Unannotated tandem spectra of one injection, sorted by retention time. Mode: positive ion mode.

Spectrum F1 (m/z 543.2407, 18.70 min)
> 30 % | 543.2389 526.2118 252.2337
5–30 % | 260.8900 222.0997 285.1693 281.1837 361.2186 528.2465 528.4704 417.3700 459.3215

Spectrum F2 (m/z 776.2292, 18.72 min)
> 30 % | 355.0695 371.1003 297.0818 445.1133
5–30 % | 223.0653 446.1181 356.0660 372.0979 355.1032 281.0523 429.0920 408.2550 431.0836 580.4709 601.4403 762.0125 390.1082 505.0997 151.0418 373.0952 373.2377 298.0849

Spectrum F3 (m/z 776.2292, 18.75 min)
> 30 % | 355.0688 73.0473 281.0498 223.0635 415.0312 356.0711 147.0648 341.0177
5–30 % | 282.0518 429.0897 372.0978 207.0310 746.4929 357.0648 342.0139 224.0613 266.9992 81.0702 268.2092 342.0406 343.0063 732.5069

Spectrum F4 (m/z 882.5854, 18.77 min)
> 30 % | 882.5843
5–30 % | 269.1508 450.3354 371.2244 748.5182 428.2191 226.1220 129.0889 417.1789
≤ 5 % | 807.3506 305.2477 638.3624 465.4283 584.3307 620.3533 438.2774 782.5304 448.2419 59.0613 764.5347 571.2449

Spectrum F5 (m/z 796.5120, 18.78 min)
> 30 % | 796.5110
5–30 % | 713.4030 339.1801 55.0163
≤ 5 % | 199.0951 432.2169 338.1508 297.1124 515.3486 712.4526 534.2935 369.2004 646.4653 442.2346

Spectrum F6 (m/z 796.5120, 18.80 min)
> 30 % | 796.5109
5–30 % | 238.0631 251.1037 415.2032 358.1387
≤ 5 % | 564.5416 694.4356 789.0753 338.1561 577.2708 369.2011 387.2162 534.2993 315.3538

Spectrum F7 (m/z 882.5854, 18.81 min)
> 30 % | 882.5842
5–30 % | 188.1015 620.3430 734.9726 406.2423 199.1350 472.2755 731.8952 728.4957 484.2777 406.7327
≤ 5 % | 708.4652 305.2478 736.8484 451.7517

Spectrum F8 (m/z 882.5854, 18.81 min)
> 30 % | 620.3533 71.0479 669.2860 483.2693 882.5911 536.2948 163.1299 83.0487 235.1088 518.2864 485.2857 303.2284 225.0881 156.1102 69.0697 584.3309 307.2612 520.3000 271.1711 388.2270 484.2757 269.1537

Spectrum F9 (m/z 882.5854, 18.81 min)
> 30 % | 503.2894 450.3307 181.1003 197.0954 225.0912 144.0784 106.0636 69.0700 109.0634 95.0844 189.1632 198.1262 212.1441 326.1885 348.1988 621.3593 188.1062 215.1407 215.1036 113.0944 360.2292 451.3373

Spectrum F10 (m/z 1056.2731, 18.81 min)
> 30 % | 355.0693 281.0493 356.0694
5–30 % | 341.0175 430.0876 299.0809 266.9968 429.0891 371.1036 223.0663 259.2025 357.0688 149.0452 431.0850 445.1206 295.1038 117.0888 372.1021
≤ 5 % | 433.4095 298.0786 281.1124 358.0671

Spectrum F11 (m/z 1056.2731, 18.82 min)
> 30 % | 355.0670 341.0166 73.0456 266.9969 281.0500
5–30 % | 356.0672 223.0621 87.0452 207.0333 268.9953 221.0823 147.0622 69.0682 59.0488 343.0130 267.9977 149.0601 208.0339 284.0485 340.0333 324.9853 789.4268

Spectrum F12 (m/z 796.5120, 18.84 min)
> 30 % | 796.5131
5–30 % | 527.4341 314.1532 365.7700
≤ 5 % | 538.5262 735.5262 518.2783 470.7361 780.5141 714.4691 534.2854

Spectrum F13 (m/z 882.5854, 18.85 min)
> 30 % | 882.5845
5–30 % | 71.0475 727.4739 307.2562 411.3436
≤ 5 % | 423.0407 528.2624 91.0536 307.2911 556.3323 603.3412 536.2964 530.2859 729.4246 621.3474 867.1555 849.6349 668.4911 752.5111 781.5392 520.2982

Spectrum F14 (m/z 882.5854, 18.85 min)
> 30 % | 71.0485 882.5889 620.3535 407.2413 388.2201 465.2424 251.1262 466.2686 424.3562 93.0696 500.2131 395.2177 430.2354
5–30 % | 425.2656 450.3354 444.2131 286.1521 538.3017 485.2787 214.1178 536.2960 307.2609

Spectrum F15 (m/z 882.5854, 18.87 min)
> 30 % | 882.5862
5–30 % | 422.9105 197.0952 446.2334
≤ 5 % | 618.3474 265.1548 818.5637 151.1441 448.3523 538.3222 536.3035 796.6700 571.4985 865.9077 764.5159 868.3098 638.4061 250.1517 748.6210 620.3517 354.2120 747.6793

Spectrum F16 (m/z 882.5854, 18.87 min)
> 30 % | 307.2617 502.2894 412.2251 882.5829 407.2363 382.2001 406.2127 268.1685 465.2344 716.5068 200.1162 231.1340 500.2753 202.1243 188.1048 305.2419 345.2127 432.2469 370.2120 178.0919 484.2829 331.1456

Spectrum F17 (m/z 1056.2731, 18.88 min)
> 30 % | 73.0460 341.0159
5–30 % | 355.0691 266.9980 281.0520 342.0173 356.0704 207.0286 357.0667 59.0480 267.9973 345.0138 268.9962 223.0631
≤ 5 % | 97.0648 251.9649 343.0167 746.3865 403.2570 282.0450 222.0823 359.0686

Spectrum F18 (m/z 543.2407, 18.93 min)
> 30 % | 543.2416
5–30 % | 281.0559 90.9765 305.1933 528.4698 436.9529 89.0716

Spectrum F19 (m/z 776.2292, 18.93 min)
> 30 % | 371.1027 281.0489
5–30 % | 503.1048 430.0812 356.0646 372.0993 223.0621 429.0899 445.1182 446.1224 355.0709 519.2919 356.1180 504.1047 505.1060 447.1154 373.0965 282.0461 519.1411 372.4334 374.0941 776.2348

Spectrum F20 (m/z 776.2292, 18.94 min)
> 30 % | 355.0697 356.0672 281.0490 341.0159 73.0470 147.0630 184.0720 429.0866 371.0957
5–30 % | 342.0161 742.5650 358.0681 266.9966 59.0498 418.0237 282.0502 529.4587 430.0926 343.0135 223.0611 345.0762
≤ 5 % | 74.0456

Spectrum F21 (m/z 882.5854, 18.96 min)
> 30 % | 882.5900 450.3347 585.3350 484.2847 481.3540
5–30 % | 412.2318 307.2611 632.9221 876.5948 268.0884 134.0590 456.2821 675.4182 557.5284 730.4291 462.4799
≤ 5 % | 268.1689 346.2258

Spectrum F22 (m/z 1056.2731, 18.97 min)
> 30 % | 355.0691 341.0161 429.0885 281.0494
5–30 % | 371.0991 373.0976 431.0840 307.2596 430.0823 446.1172 73.0473 357.0653 356.0669 297.0824 357.0038 372.1010 445.1275 224.0680 432.0875 147.0629 148.0636
≤ 5 % | 299.7600

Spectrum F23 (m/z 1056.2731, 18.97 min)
> 30 % | 73.0462 341.0163 355.0687 281.0511
5–30 % | 147.0639 356.0645 223.0623 266.9980 209.0081 237.0763 357.2011 283.0454 269.9747 429.0853 148.0628 188.1495 267.9934 272.1550 265.0177 327.0757 282.0554 221.0822

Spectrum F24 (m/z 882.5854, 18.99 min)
> 30 % | 882.5842
5–30 % | 141.1228 433.1626 305.2419 864.5787 400.2203 339.2855 654.4417 842.5279 502.3117

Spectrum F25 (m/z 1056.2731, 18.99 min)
> 30 % | 355.0681 371.0999 281.0528 356.0709 357.0638 429.0826 430.0828
5–30 % | 266.9925 341.0151 343.0081 372.1033 207.0307 282.0506 358.0703 223.0615 327.1219 635.3674 221.0791 283.0483 432.0813 415.0321 342.0140

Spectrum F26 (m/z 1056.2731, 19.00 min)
> 30 % | 73.0463 266.9977 281.0491 355.0692 341.0172 147.0656 59.0482 149.0437
5–30 % | 184.0711 356.0664 342.0127 269.0031 357.0650 208.0310 207.0328 694.8834 607.5460 221.0796 201.1404 621.3391 277.2009 468.2361

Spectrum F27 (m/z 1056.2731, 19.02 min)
> 30 % | 371.0995 445.1194 373.0958 372.1003
5–30 % | 446.1191 73.0463 447.1179 430.0882 282.0486 1056.2715 355.0698 281.0474 429.0827 297.0849 433.0733 751.4086 321.2436 521.1382 431.0884 519.1407
≤ 5 % | 520.1445 445.8100

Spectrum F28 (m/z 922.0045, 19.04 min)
> 30 % | 922.0056
5–30 % | 463.1233 723.4527 73.0664 237.0813
≤ 5 % | 475.2632 104.0687 505.2740

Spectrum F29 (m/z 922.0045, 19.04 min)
> 30 % | 922.0071
5–30 % | 237.0761 536.3669 73.0653 236.7763 303.1591 489.4660 488.3060 877.5041
≤ 5 % | 886.6035 670.9282

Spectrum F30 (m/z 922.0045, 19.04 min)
> 30 % | 789.9885 229.9212 888.5297 237.0765 284.2879 595.3954 922.0085 317.9323 238.0828 360.9289 350.9642 272.8604
5–30 % | 678.9815 520.6066 905.5673 747.1475 370.9720 264.1372 464.2220 237.1668 677.9674
≤ 5 % | 361.9249

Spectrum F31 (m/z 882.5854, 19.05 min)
> 30 % | 882.5807
5–30 % | 406.2310 307.2609 681.3887 241.1384 781.5003 303.1967
≤ 5 % | 614.4525 484.2858 846.5977 647.2257 705.5045 398.2275 780.5244

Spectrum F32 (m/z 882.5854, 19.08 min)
> 30 % | 882.5837 866.5844
5–30 % | 81.0706 866.6655 412.2270 780.5331 766.5263 388.2345 434.2274 305.2477 849.6338 450.3338 668.4725
≤ 5 % | 664.4731 721.4967 518.2802 484.2752 472.2814 500.2811 571.8566 727.5018

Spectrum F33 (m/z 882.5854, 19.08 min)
> 30 % | 79.0531 85.0640 336.3215 196.1126 400.2240 185.0941 278.1532 250.1606 390.1695 199.0937 57.0333 237.1256 243.1161 866.7073 356.2103 240.1375 279.1356 432.1955 328.1677 183.0794 207.9536 83.0483

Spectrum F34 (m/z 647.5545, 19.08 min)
> 30 % | 73.0650 647.5605 336.1699 632.3997 271.1469 547.3847
5–30 % | 429.0446 566.3024 578.3137 447.4183
≤ 5 % | 383.2238

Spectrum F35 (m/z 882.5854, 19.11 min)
> 30 % | 314.1527 400.2280 451.2280 174.1011 388.2267 264.1723 348.2271 446.2371 324.1546 134.1046 93.0685 362.1637 272.1383 147.1133 306.1809 69.0701 253.1179 210.0893 162.1263 518.2860 321.1484 307.2552

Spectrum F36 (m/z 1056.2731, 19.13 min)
> 30 % | 281.0501 445.1197 371.1006 372.1021 1056.2648 355.0675
5–30 % | 446.1243 447.1171 519.1350 520.1306 223.0605 356.0711 372.0702 374.1017 481.3314 448.1179 504.1105 943.4875 521.1436 429.0868 297.0804 995.9935

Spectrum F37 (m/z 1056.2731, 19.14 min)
> 30 % | 355.0689 356.0711 281.0494
5–30 % | 223.0625 341.0169 371.0988 429.0831 357.0654 430.0865 148.0667 445.1192 373.1044 415.0325 503.1003 299.0788 266.8090 372.0972 342.0169 358.0686 431.0986 266.9974 507.0817

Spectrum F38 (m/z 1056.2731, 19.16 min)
> 30 % | 355.0689 371.1002 281.0499 356.0661 357.0629
5–30 % | 147.0655 73.0461 429.0915 223.0606 431.0869 341.0171 342.0179 372.0969 445.1153 117.0898 358.0649 283.0437 282.0494 446.1184 224.0603 374.1040 266.9975

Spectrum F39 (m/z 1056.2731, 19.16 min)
> 30 % | 73.0462 266.9976 355.0700 341.0162
5–30 % | 356.0725 282.0468 147.0646 281.0515 74.0468 357.0663 225.0583 342.0179 415.0379 356.0248 327.9610 174.1327 207.0328 268.0069 358.0627 400.9816
≤ 5 % | 429.0860 71.0875

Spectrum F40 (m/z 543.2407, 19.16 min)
> 30 % | 543.2401
5–30 % | 434.9300 480.2157 83.0842 525.3748 528.4545 217.1914 259.1067
≤ 5 % | 432.7622 199.1346 99.0470

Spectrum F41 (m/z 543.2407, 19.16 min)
> 30 % | 415.1868 441.3435 473.1370 399.1644 498.2156 277.1274 417.2014 242.1172
5–30 % | 397.1681 408.1800 418.2044 240.2313 59.0503 338.0309 297.2322 201.0525 235.1006 334.0987 90.9766 399.1982 543.2385 125.0462

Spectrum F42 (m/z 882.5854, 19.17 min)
> 30 % | 485.2776 410.2519 419.2391 198.1200 882.5958 181.0670 764.5068 536.3011 867.5778 531.1255 59.0482 215.1197 726.4671 799.5273 620.3548 428.2207 544.8923 520.3000 483.2763 389.2297
5–30 % | 868.6096 105.0672

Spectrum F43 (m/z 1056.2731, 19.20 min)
> 30 % | 355.0678 342.0170 356.0685 357.0663 341.0174 371.1025 429.0856
5–30 % | 281.0492 73.0473 117.0901 250.9682 373.0983 431.0845 74.0492 503.1046 224.0643 299.0763 565.0630 282.0488 430.0859 415.0304 430.1084

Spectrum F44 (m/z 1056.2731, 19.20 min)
> 30 % | 73.0469 355.0695 281.0490 266.9980 341.0155 207.0314
5–30 % | 342.0183 223.0609 357.0620 81.0701 343.0157 325.9839 99.0433 149.0420 147.0655 269.0001 282.0517 209.0298 268.9402 326.9668 400.9796 283.0506

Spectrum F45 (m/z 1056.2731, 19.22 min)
> 30 % | 341.0173 355.0700 356.0689 429.0863 281.0505 73.0473 430.0895
5–30 % | 371.1009 372.1060 343.0106 357.0683 431.0871 282.0522 373.0930 221.0841 266.9941 446.1186 415.0346 499.7824 223.0620 342.0124 722.3842

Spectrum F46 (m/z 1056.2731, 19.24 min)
> 30 % | 371.1007 445.1198 372.0987 447.1179 373.0990
5–30 % | 355.0728 446.1129 281.0496 1056.2704 519.1334 520.1411 578.1157 374.0928 430.0880 784.6706 593.1611 887.5027
≤ 5 % | 370.2829 429.0845 503.1145 370.7042 371.6692

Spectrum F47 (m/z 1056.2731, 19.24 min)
> 30 % | 355.0692 371.0990
5–30 % | 429.0880 281.0497 356.0714 341.0211 430.0849 147.0658 504.1046 73.0447 225.0545 953.3311 266.9965 261.2202 445.1207 321.2382 342.0114 253.1189 415.0363 148.0675 223.0630 432.0845

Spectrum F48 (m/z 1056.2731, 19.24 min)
> 30 % | 73.0468 341.0163 266.9974 281.0493 74.0462 355.0700
5–30 % | 282.0496 343.0137 267.9969 356.0663 283.0409 401.9837 225.0588 248.9844 344.0239 415.0373 223.0628 324.9812 149.0637 147.0636 357.0697 342.0229

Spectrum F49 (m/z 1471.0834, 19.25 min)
> 30 % | 1471.0790 632.4056
5–30 % | 863.8856 647.5525 631.3972 1063.4998 1389.0765 947.6253
≤ 5 % | 617.3979

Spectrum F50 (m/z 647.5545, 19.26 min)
> 30 % | 647.5534 605.5029
5–30 % | 463.3390 630.5233 629.4650 69.0696 559.3972 604.5795 585.5157 182.0410 451.1393 258.1287
≤ 5 % | 590.4803

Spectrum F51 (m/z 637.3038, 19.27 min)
> 30 % | 581.2454 637.3083 525.1758 584.2476
5–30 % | 239.1457 217.1024 371.0389 548.3064 283.2731 457.3514
≤ 5 % | 582.2409

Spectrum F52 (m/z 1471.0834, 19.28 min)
> 30 % | 1471.0852
5–30 % | 1443.0581 508.3495
≤ 5 % | 762.4990

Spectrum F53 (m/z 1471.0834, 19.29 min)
> 30 % | 1471.0847
5–30 % | 1430.9634 520.3401 1031.6586 385.2428 209.1352 748.4775 208.1488 631.4012 1380.7971

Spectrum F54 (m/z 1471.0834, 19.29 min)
> 30 % | 635.3963 1471.0785 180.1379 947.6296 617.3871 946.6250 947.4410 862.5573
5–30 % | 748.4869 618.3979 861.5771 631.3926 764.4971 632.6409 749.4880 844.5397 551.3600 946.9274 403.2641 724.6179 862.0551 532.3353

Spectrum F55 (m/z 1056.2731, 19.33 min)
> 30 % | 371.1002 445.1165 281.0487 373.0961
5–30 % | 372.0995 1056.2687 446.1182 654.1156 355.0660 359.0557 503.1100 565.2437 547.3939 223.0656 429.0869 356.0659 447.1234 940.5613 522.1326 357.0698 505.1045 521.1356

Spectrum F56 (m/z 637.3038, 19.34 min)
> 30 % | 581.2394 637.3024 311.2211 85.0994 373.2555
5–30 % | 548.2899 469.1167 582.2345 239.0437 525.2328 265.1547
≤ 5 % | 373.2981

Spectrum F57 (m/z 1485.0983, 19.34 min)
> 30 % | 1485.0956

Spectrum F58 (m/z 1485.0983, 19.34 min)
> 30 % | 1485.1074 1045.6926
5–30 % | 180.1335 467.0040 1190.7880 723.6021 1031.6930 1478.4229 634.4084
≤ 5 % | 960.6207 1467.8861 577.3543 1404.8971

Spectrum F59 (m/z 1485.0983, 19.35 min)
> 30 % | 649.4167 632.4036 239.1730 1485.1078 762.4902 546.3461 1045.6818 610.5174 631.3929 961.6197 536.3678 875.5872
5–30 % | 765.5115 877.5949 439.4058 960.6336 564.3607 222.1445 962.6364 194.1577 651.4226 526.3629

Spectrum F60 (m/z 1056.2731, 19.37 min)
> 30 % | 266.9981 73.0463 281.0493 342.0154
5–30 % | 147.0646 341.0164 355.0695 207.0296 326.9570 268.9943 357.0630 266.1923 208.0293 223.0631 75.0446 435.2854 209.0263 1038.6471 359.0683 251.9649
≤ 5 % | 356.0692 402.9919

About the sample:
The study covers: Tolypocladium inflatum, Tolypocladium geodes, Tolypocladium cylindrosporum, Tolypocladium tundrense
MS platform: 6545 Q-TOF LC/MS
Preparation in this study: Fungal extracts were prefractionated and further separated by HPLC; fractions analysed on an Agilent 6545 Q-TOF LC/MS.
Data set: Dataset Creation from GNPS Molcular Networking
